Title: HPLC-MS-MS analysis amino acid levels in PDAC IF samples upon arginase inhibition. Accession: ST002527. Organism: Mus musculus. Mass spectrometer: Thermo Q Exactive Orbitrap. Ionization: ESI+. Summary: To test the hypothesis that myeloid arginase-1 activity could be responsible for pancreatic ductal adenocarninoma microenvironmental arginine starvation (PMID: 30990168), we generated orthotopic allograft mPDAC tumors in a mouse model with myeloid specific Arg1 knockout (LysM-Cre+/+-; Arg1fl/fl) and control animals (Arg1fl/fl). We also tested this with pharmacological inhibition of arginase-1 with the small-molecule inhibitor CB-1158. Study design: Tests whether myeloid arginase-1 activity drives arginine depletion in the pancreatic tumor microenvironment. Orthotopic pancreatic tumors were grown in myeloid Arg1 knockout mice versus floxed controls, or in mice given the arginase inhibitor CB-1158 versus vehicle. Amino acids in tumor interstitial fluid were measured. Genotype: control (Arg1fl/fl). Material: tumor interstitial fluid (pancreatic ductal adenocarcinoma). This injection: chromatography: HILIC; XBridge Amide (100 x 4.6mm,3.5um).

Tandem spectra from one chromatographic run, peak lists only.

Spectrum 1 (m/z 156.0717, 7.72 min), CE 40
60.0569 : 100, 109.0634 : 63, 138.0486 : 45, 63.0176 : 39, 107.0654 : 23, 91.0397 : 11, 78.0671 : 7, 156.0721 : 5, 89.0421 : 4, 112.0524 : 4, 77.0272 : 3, 74.0966 : 3, 130.0630 : 3, 78.0373 : 2, 80.9867 : 2

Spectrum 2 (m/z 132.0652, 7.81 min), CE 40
86.0965 : 100, 69.0700 : 8

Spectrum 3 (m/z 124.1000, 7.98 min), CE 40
77.0912 : 100, 59.0679 : 10

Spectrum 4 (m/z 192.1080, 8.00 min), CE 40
145.0996 : 100, 130.0676 : 54, 127.0761 : 35, 174.0846 : 17, 156.0743 : 15, 98.0778 : 14, 101.0694 : 5, 111.0808 : 2

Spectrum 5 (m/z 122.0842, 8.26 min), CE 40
75.0757 : 100, 122.0845 : 33

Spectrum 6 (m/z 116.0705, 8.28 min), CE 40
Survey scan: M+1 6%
70.0652 : 100, 116.0707 : 28

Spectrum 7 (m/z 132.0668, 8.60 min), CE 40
90.0550 : 100, 87.0552 : 3, 86.0965 : 3, 114.0660 : 3, 115.0503 : 2

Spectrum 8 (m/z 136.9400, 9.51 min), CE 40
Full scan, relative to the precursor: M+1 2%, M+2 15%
77.6445 : 100, 100.5580 : 91, 75.7950 : 90, 76.2372 : 84, 58.8088 : 83, 75.6380 : 82, 75.0905 : 71, 65.0241 : 71, 53.7861 : 69

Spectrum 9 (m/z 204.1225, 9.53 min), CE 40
80.9481 : 100, 85.2113 : 23, 164.1332 : 22, 92.7348 : 21, 91.9369 : 20, 57.2760 : 19, 57.8306 : 18, 58.7337 : 17, 58.6023 : 17, 51.5852 : 16, 53.1388 : 15

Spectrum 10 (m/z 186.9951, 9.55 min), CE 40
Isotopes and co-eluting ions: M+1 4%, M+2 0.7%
104.9924 : 100, 182.4702 : 4, 54.5128 : 3, 52.2929 : 3, 61.8867 : 3

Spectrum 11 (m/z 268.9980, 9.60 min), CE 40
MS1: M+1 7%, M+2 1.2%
104.9923 : 100

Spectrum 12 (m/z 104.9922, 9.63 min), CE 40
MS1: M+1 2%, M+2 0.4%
87.3661 : 100, 59.8403 : 86, 70.8605 : 83
